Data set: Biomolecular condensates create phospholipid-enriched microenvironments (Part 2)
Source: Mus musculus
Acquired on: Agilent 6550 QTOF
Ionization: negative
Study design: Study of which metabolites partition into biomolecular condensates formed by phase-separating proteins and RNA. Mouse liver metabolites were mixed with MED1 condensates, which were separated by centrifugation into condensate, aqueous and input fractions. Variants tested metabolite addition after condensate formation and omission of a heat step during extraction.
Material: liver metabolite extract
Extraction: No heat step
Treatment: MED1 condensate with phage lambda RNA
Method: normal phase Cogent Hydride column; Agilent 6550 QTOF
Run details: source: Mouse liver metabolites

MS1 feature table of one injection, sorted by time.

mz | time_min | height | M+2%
349.005 | 2.76 | 1.4e4 | -
165.040 | 2.78 | 2.8e4 | -
234.996 | 2.78 | 2.5e4 | -
289.267 | 2.78 | 1.9e4 | -
339.009 | 2.78 | 1.6e4 | -
71.014 | 2.79 | 2.9e4 | -
238.019 | 2.79 | 2.2e4 | -
113.025 | 2.79 | 2.0e4 | -
330.993 | 2.79 | 1.7e4 | -
208.987 | 2.81 | 2.8e4 | -
204.993 | 2.81 | 1.7e4 | -
72.993 | 2.81 | 1.6e4 | -
317.009 | 2.81 | 1.6e4 | -
449.012 | 2.81 | 1.4e4 | -
491.006 | 2.83 | 1.5e4 | -
358.039 | 2.84 | 2.0e4 | -
419.008 | 2.84 | 1.4e4 | -
189.058 | 2.86 | 4.4e4 | -
437.015 | 2.86 | 2.1e4 | -
209.002 | 2.86 | 1.5e4 | -
470.026 | 2.88 | 1.8e4 | -
257.942 | 2.88 | 1.7e4 | -
135.971 | 2.89 | 1.5e4 | -
385.002 | 2.91 | 1.8e4 | -
467.007 | 2.91 | 1.4e4 | -
469.006 | 2.91 | 1.3e4 | -
174.017 | 2.93 | 3.4e4 | -
290.013 | 2.93 | 2.3e4 | -
254.998 | 2.93 | 1.8e4 | -
126.905 | 2.94 | 1.7e4 | -
208.935 | 2.94 | 1.6e4 | -
357.097 | 2.96 | 2.6e4 | -
262.993 | 2.96 | 2.4e4 | -
243.062 | 2.96 | 1.9e4 | -
356.992 | 2.96 | 1.8e4 | -
278.005 | 2.96 | 1.5e4 | -
127.002 | 2.98 | 2.1e4 | -
403.000 | 2.98 | 1.5e4 | -
352.997 | 3.01 | 2.2e4 | -
320.993 | 3.01 | 1.7e4 | -
136.892 | 3.01 | 1.6e4 | -
136.007 | 3.01 | 1.5e4 | -
290.019 | 3.03 | 3.1e4 | -
186.046 | 3.03 | 2.6e4 | -
196.905 | 3.03 | 2.1e4 | -
44.997 | 3.03 | 2.0e4 | -
125.001 | 3.03 | 1.9e4 | -
268.993 | 3.03 | 1.8e4 | -
387.025 | 3.04 | 2.6e4 | -
287.993 | 3.06 | 2.9e4 | -
269.985 | 3.06 | 2.5e4 | -
473.027 | 3.09 | 3.3e4 | -
115.944 | 3.09 | 2.2e4 | -
503.091 | 3.09 | 1.7e4 | -
260.023 | 3.12 | 2.2e4 | -
369.009 | 3.14 | 2.6e4 | -
622.132 | 3.14 | 2.3e4 | -
185.011 | 3.16 | 3.3e4 | -
468.995 | 3.16 | 2.6e4 | -
149.046 | 3.22 | 3.2e4 | -
619.288 | 3.22 | 2.1e4 | -
301.006 | 3.24 | 3.7e4 | -
223.026 | 3.26 | 2.6e4 | -
294.890 | 3.42 | 3.8e4 | -
109.992 | 3.44 | 4.0e4 | -
402.082 | 3.44 | 3.9e4 | -
193.036 | 3.44 | 2.2e4 | -
289.276 | 3.47 | 3.3e4 | -
312.901 | 3.49 | 2.5e4 | -
337.078 | 3.52 | 3.3e4 | -
158.106 | 3.54 | 3.4e4 | -
88.004 | 3.56 | 2.0e4 | -
168.023 | 3.59 | 3.6e4 | -
343.082 | 3.60 | 4.3e4 | -
343.004 | 3.60 | 2.1e4 | -
283.264 | 3.64 | 2.9e4 | -
190.036 | 3.65 | 3.7e4 | -
151.013 | 3.65 | 3.2e4 | -
255.233 | 3.74 | 3.4e4 | -
533.102 | 3.79 | 3.7e4 | -
447.137 | 3.89 | 4.2e4 | -
299.994 | 4.00 | 3.4e4 | -
103.004 | 4.00 | 3.0e4 | -
239.023 | 4.04 | 3.6e4 | -
262.972 | 4.04 | 3.1e4 | -
131.035 | 4.04 | 2.9e4 | -
331.035 | 4.05 | 2.8e4 | -
239.078 | 4.07 | 4.1e4 | -
401.076 | 4.07 | 3.8e4 | -
193.036 | 4.07 | 2.7e4 | -
218.033 | 4.08 | 3.5e4 | -
85.029 | 4.10 | 2.7e4 | -
463.188 | 4.12 | 4.4e4 | -
118.982 | 4.12 | 4.3e4 | -
87.009 | 4.12 | 3.9e4 | -
330.041 | 4.13 | 3.5e4 | -
289.564 | 4.13 | 2.6e4 | -
118.991 | 4.17 | 4.3e4 | -
346.001 | 4.32 | 2.4e4 | -
383.101 | 4.42 | 3.8e4 | -
118.991 | 4.48 | 4.5e4 | -
294.984 | 4.56 | 2.8e4 | -
282.085 | 4.58 | 3.7e4 | -
503.112 | 4.60 | 2.8e4 | -
241.011 | 4.60 | 2.6e4 | -
134.895 | 4.66 | 2.5e4 | -
244.989 | 4.66 | 2.4e4 | -
226.996 | 4.68 | 2.5e4 | -
192.991 | 4.70 | 2.5e4 | -
154.948 | 4.78 | 3.4e4 | -
114.934 | 4.78 | 3.2e4 | -
369.007 | 4.81 | 2.2e4 | -
283.264 | 4.83 | 3.1e4 | -
294.890 | 4.83 | 2.4e4 | -
293.892 | 4.85 | 3.3e4 | -
255.233 | 4.88 | 3.9e4 | -
195.906 | 4.93 | 3.3e4 | -
143.082 | 4.95 | 3.0e4 | -
88.004 | 5.01 | 2.7e4 | -
616.105 | 5.09 | 3.2e4 | -
241.011 | 5.09 | 2.8e4 | -
165.020 | 5.13 | 2.3e4 | -
611.081 | 5.23 | 2.6e4 | -
111.947 | 5.24 | 2.4e4 | -
123.545 | 5.39 | 3.5e4 | -
154.949 | 5.42 | 2.7e4 | -
333.038 | 5.47 | 4.2e4 | -
289.510 | 5.99 | 3.2e4 | -
168.988 | 6.17 | 3.0e4 | -
458.120 | 6.42 | 3.8e4 | -
305.044 | 6.50 | 3.2e4 | -
1041.170 | 6.65 | 4.5e4 | -
499.050 | 6.65 | 3.4e4 | -
874.094 | 6.67 | 3.3e4 | -
195.051 | 7.06 | 3.3e4 | -
224.024 | 7.31 | 3.5e4 | -
622.132 | 7.58 | 2.9e4 | -
172.958 | 7.58 | 2.7e4 | -
324.094 | 7.72 | 3.3e4 | -
289.576 | 7.91 | 3.4e4 | -
282.021 | 8.27 | 2.5e4 | -
393.011 | 8.34 | 3.4e4 | -
389.015 | 8.38 | 3.0e4 | -
145.540 | 8.42 | 3.3e4 | -
370.062 | 8.44 | 3.1e4 | -
130.051 | 8.48 | 2.4e4 | -
127.077 | 8.53 | 2.7e4 | -
331.556 | 8.55 | 3.6e4 | -
148.044 | 8.58 | 3.1e4 | -
417.073 | 8.60 | 3.9e4 | -
1034.992 | 8.60 | 2.8e4 | -
784.149 | 8.60 | 1.9e4 | -
268.049 | 8.62 | 3.7e4 | -
89.024 | 8.62 | 3.0e4 | -
235.993 | 8.62 | 2.9e4 | -
225.008 | 8.65 | 4.3e4 | -
560.079 | 8.65 | 2.8e4 | -
325.034 | 8.68 | 4.4e4 | -
288.951 | 8.70 | 4.5e4 | -
251.004 | 8.70 | 3.3e4 | -
665.070 | 8.70 | 2.6e4 | -
138.985 | 8.73 | 2.9e4 | -
607.133 | 8.73 | 2.2e4 | -
640.139 | 8.75 | 4.0e4 | -
168.991 | 8.75 | 2.4e4 | -
118.993 | 8.75 | 2.4e4 | -
252.999 | 8.77 | 2.1e4 | -
332.032 | 8.77 | 2.0e4 | -
99.009 | 8.80 | 3.6e4 | -
289.961 | 8.82 | 2.6e4 | -
188.982 | 8.83 | 3.6e4 | -
146.046 | 8.85 | 4.4e4 | -
68.996 | 8.85 | 4.0e4 | -
250.002 | 8.85 | 2.4e4 | -
170.992 | 8.90 | 2.3e4 | -
144.994 | 8.91 | 4.3e4 | -
289.275 | 8.91 | 3.8e4 | -
336.899 | 8.95 | 2.3e4 | -
162.983 | 8.96 | 3.6e4 | -
94.995 | 8.96 | 3.4e4 | -
276.047 | 8.96 | 3.3e4 | -
173.004 | 9.00 | 2.6e4 | -
536.826 | 9.01 | 2.6e4 | -
129.019 | 9.01 | 2.5e4 | -
842.590 | 9.05 | 2.0e4 | -
480.130 | 9.06 | 3.0e4 | -
226.997 | 9.08 | 1.6e4 | -
378.097 | 9.10 | 2.8e4 | -
244.058 | 9.10 | 2.0e4 | -
596.022 | 9.10 | 1.5e4 | -
523.820 | 9.11 | 4.4e4 | -
174.089 | 9.11 | 4.4e4 | -
242.987 | 9.11 | 2.7e4 | -
323.033 | 9.11 | 2.3e4 | -
509.312 | 9.11 | 2.2e4 | -
300.023 | 9.13 | 1.9e4 | -
128.035 | 9.15 | 3.5e4 | -
287.984 | 9.15 | 3.5e4 | -
170.046 | 9.15 | 2.7e4 | -
144.067 | 9.15 | 2.2e4 | -
276.995 | 9.15 | 1.7e4 | -
401.998 | 9.15 | 1.6e4 | -
159.067 | 9.16 | 1.7e4 | -
404.044 | 9.18 | 1.3e4 | -
165.020 | 9.18 | 1.2e4 | -
605.145 | 9.20 | 4.1e4 | -
1034.992 | 9.20 | 3.2e4 | -
613.139 | 9.20 | 2.4e4 | -
302.069 | 9.20 | 1.2e4 | -
130.993 | 9.21 | 2.2e4 | -
249.978 | 9.21 | 1.9e4 | -
180.991 | 9.21 | 1.3e4 | -
145.540 | 9.21 | 1.1e4 | -
427.003 | 9.21 | 1.1e4 | -
621.128 | 9.21 | 9.1e3 | -
769.996 | 9.21 | 8.3e3 | -
161.045 | 9.23 | 1.8e4 | -
178.072 | 9.23 | 1.5e4 | -
156.030 | 9.23 | 1.1e4 | -
142.995 | 9.23 | 9.8e3 | -
270.066 | 9.25 | 3.6e4 | -
283.264 | 9.25 | 3.1e4 | -
384.998 | 9.25 | 1.1e4 | -
88.040 | 9.26 | 3.3e4 | -
61.988 | 9.26 | 2.6e4 | -
194.990 | 9.26 | 2.2e4 | -
326.993 | 9.26 | 1.5e4 | -
435.083 | 9.26 | 1.3e4 | -
330.076 | 9.26 | 1.2e4 | -
367.005 | 9.26 | 1.2e4 | -
503.008 | 9.26 | 1.0e4 | -
319.008 | 9.28 | 4.0e4 | -
255.233 | 9.28 | 3.0e4 | -
202.073 | 9.28 | 2.1e4 | -
321.000 | 9.28 | 1.9e4 | -
294.987 | 9.28 | 1.5e4 | -
330.040 | 9.28 | 1.1e4 | -
408.998 | 9.28 | 1.1e4 | -
158.939 | 9.28 | 1.1e4 | -
980.020 | 9.28 | 9.9e3 | -
191.037 | 9.28 | 8.9e3 | -
423.006 | 9.28 | 8.2e3 | -
290.035 | 9.29 | 3.3e4 | -
117.928 | 9.29 | 2.1e4 | -
212.060 | 9.29 | 1.4e4 | -
192.991 | 9.29 | 1.4e4 | -
185.057 | 9.29 | 1.2e4 | -
664.116 | 9.29 | 1.1e4 | -
306.001 | 9.29 | 1.0e4 | -
143.108 | 9.29 | 8.6e3 | -
229.047 | 9.31 | 3.0e4 | -
668.192 | 9.31 | 2.3e4 | -
220.989 | 9.31 | 2.2e4 | -
270.987 | 9.31 | 1.5e4 | -
294.983 | 9.31 | 1.3e4 | -
371.869 | 9.31 | 1.0e4 | -
289.268 | 9.31 | 1.0e4 | -
403.004 | 9.31 | 1.0e4 | -
44.997 | 9.31 | 9.7e3 | -
195.051 | 9.31 | 9.1e3 | -
244.987 | 9.33 | 2.2e4 | -
252.998 | 9.33 | 2.1e4 | -
176.997 | 9.33 | 2.1e4 | -
308.999 | 9.33 | 1.4e4 | -
131.945 | 9.33 | 1.4e4 | -
99.009 | 9.33 | 9.7e3 | -
113.926 | 9.33 | 9.7e3 | -
354.058 | 9.33 | 9.6e3 | -
458.997 | 9.33 | 9.3e3 | -
175.995 | 9.35 | 2.3e4 | -
564.918 | 9.35 | 1.6e4 | -
376.990 | 9.35 | 1.4e4 | -
430.836 | 9.35 | 1.1e4 | -
566.917 | 9.35 | 1.1e4 | -
97.960 | 9.36 | 2.2e4 | -
647.080 | 9.36 | 1.3e4 | -
238.984 | 9.36 | 1.3e4 | -
392.953 | 9.36 | 1.2e4 | -
202.998 | 9.36 | 1.2e4 | -
707.010 | 9.36 | 1.1e4 | -
374.987 | 9.36 | 1.0e4 | -
210.005 | 9.36 | 9.2e3 | -
372.867 | 9.36 | 9.0e3 | -
351.105 | 9.38 | 3.1e4 | -
39.004 | 9.38 | 1.7e4 | -
822.129 | 9.38 | 1.3e4 | -
157.123 | 9.38 | 8.9e3 | -
449.017 | 9.39 | 3.2e4 | -
566.093 | 9.39 | 2.5e4 | -
645.084 | 9.39 | 2.1e4 | -
649.072 | 9.39 | 1.2e4 | -
259.003 | 9.39 | 1.2e4 | -
238.980 | 9.39 | 1.1e4 | -
227.202 | 9.39 | 8.8e3 | -
308.099 | 9.41 | 3.7e4 | -
254.913 | 9.41 | 3.2e4 | -
568.051 | 9.41 | 8.7e3 | -
701.010 | 9.43 | 1.9e4 | -
703.009 | 9.43 | 1.5e4 | -
469.014 | 9.43 | 1.3e4 | -
705.009 | 9.43 | 1.2e4 | -
212.982 | 9.43 | 8.7e3 | -
467.027 | 9.44 | 4.3e4 | -
253.915 | 9.44 | 2.8e4 | -
318.006 | 9.44 | 9.5e3 | -
610.075 | 9.46 | 1.9e4 | -
266.931 | 9.46 | 1.5e4 | -
1045.021 | 9.46 | 1.2e4 | -
302.008 | 9.46 | 1.2e4 | -
146.989 | 9.46 | 1.1e4 | -
612.067 | 9.46 | 1.0e4 | -
1043.027 | 9.46 | 9.7e3 | -
1047.021 | 9.46 | 9.5e3 | -
450.019 | 9.46 | 9.4e3 | -
195.906 | 9.48 | 3.0e4 | -
699.010 | 9.48 | 2.7e4 | -
156.928 | 9.48 | 2.3e4 | -
330.894 | 9.48 | 1.8e4 | -
196.904 | 9.48 | 1.4e4 | -
259.130 | 9.48 | 1.3e4 | -
451.015 | 9.48 | 8.5e3 | -
227.041 | 9.49 | 1.4e4 | -
337.040 | 9.49 | 1.2e4 | -
424.990 | 9.49 | 1.2e4 | -
717.000 | 9.49 | 1.2e4 | -
426.989 | 9.49 | 1.2e4 | -
734.972 | 9.49 | 1.1e4 | -
643.088 | 9.49 | 1.1e4 | -
718.999 | 9.49 | 1.1e4 | -
290.006 | 9.49 | 1.0e4 | -
636.040 | 9.49 | 9.3e3 | -
94.981 | 9.51 | 3.2e4 | -
304.061 | 9.51 | 2.0e4 | -
252.015 | 9.51 | 1.6e4 | -
370.061 | 9.51 | 1.6e4 | -
182.994 | 9.51 | 8.4e3 | -
606.072 | 9.53 | 2.3e4 | -
370.985 | 9.53 | 1.9e4 | -
604.065 | 9.53 | 1.4e4 | -
732.974 | 9.53 | 1.3e4 | -
92.996 | 9.53 | 1.2e4 | -
230.993 | 9.53 | 1.1e4 | -
368.991 | 9.54 | 4.1e4 | -
632.087 | 9.54 | 1.9e4 | -
607.133 | 9.54 | 1.7e4 | -
413.021 | 9.54 | 1.2e4 | -
520.974 | 9.54 | 1.1e4 | -
136.992 | 9.54 | 1.1e4 | -
272.925 | 9.54 | 1.1e4 | -
346.005 | 9.54 | 1.1e4 | -
173.959 | 9.56 | 3.2e4 | -
294.983 | 9.56 | 1.5e4 | -
661.064 | 9.56 | 1.1e4 | -
562.920 | 9.56 | 1.0e4 | -
186.975 | 9.58 | 4.3e4 | -
542.951 | 9.58 | 4.0e4 | -
235.046 | 9.58 | 3.0e4 | -
338.008 | 9.58 | 1.9e4 | -
293.177 | 9.58 | 1.9e4 | -
330.094 | 9.58 | 1.8e4 | -
294.988 | 9.58 | 1.4e4 | -
275.052 | 9.58 | 1.2e4 | -
44.997 | 9.58 | 1.0e4 | -
247.941 | 9.59 | 2.7e4 | -
331.072 | 9.59 | 2.1e4 | -
258.922 | 9.59 | 2.0e4 | -
544.949 | 9.59 | 1.9e4 | -
324.918 | 9.59 | 1.4e4 | -
272.884 | 9.59 | 1.3e4 | -
131.043 | 9.59 | 1.2e4 | -
333.038 | 9.61 | 3.3e4 | -
306.962 | 9.61 | 2.3e4 | -
352.053 | 9.61 | 1.9e4 | -
235.923 | 9.61 | 1.3e4 | -
474.843 | 9.61 | 1.2e4 | -
295.890 | 9.61 | 1.0e4 | -
350.915 | 9.63 | 3.6e4 | -
430.835 | 9.63 | 2.6e4 | -
243.088 | 9.63 | 2.5e4 | -
352.858 | 9.63 | 2.0e4 | -
260.956 | 9.63 | 2.0e4 | -
306.908 | 9.63 | 1.8e4 | -
335.902 | 9.63 | 1.6e4 | -
447.030 | 9.63 | 1.3e4 | -
572.075 | 9.63 | 1.3e4 | -
396.865 | 9.63 | 1.3e4 | -
241.009 | 9.63 | 1.0e4 | -
157.062 | 9.64 | 3.5e4 | -
644.146 | 9.64 | 2.2e4 | -
176.057 | 9.64 | 2.2e4 | -
157.005 | 9.64 | 2.1e4 | -
373.009 | 9.64 | 1.5e4 | -
202.946 | 9.64 | 1.4e4 | -
238.982 | 9.64 | 1.2e4 | -
331.028 | 9.64 | 1.2e4 | -
320.990 | 9.64 | 1.1e4 | -
326.992 | 9.66 | 1.4e4 | -
348.088 | 9.71 | 3.8e4 | -
274.077 | 9.72 | 2.3e4 | -
303.363 | 9.72 | 2.1e4 | -
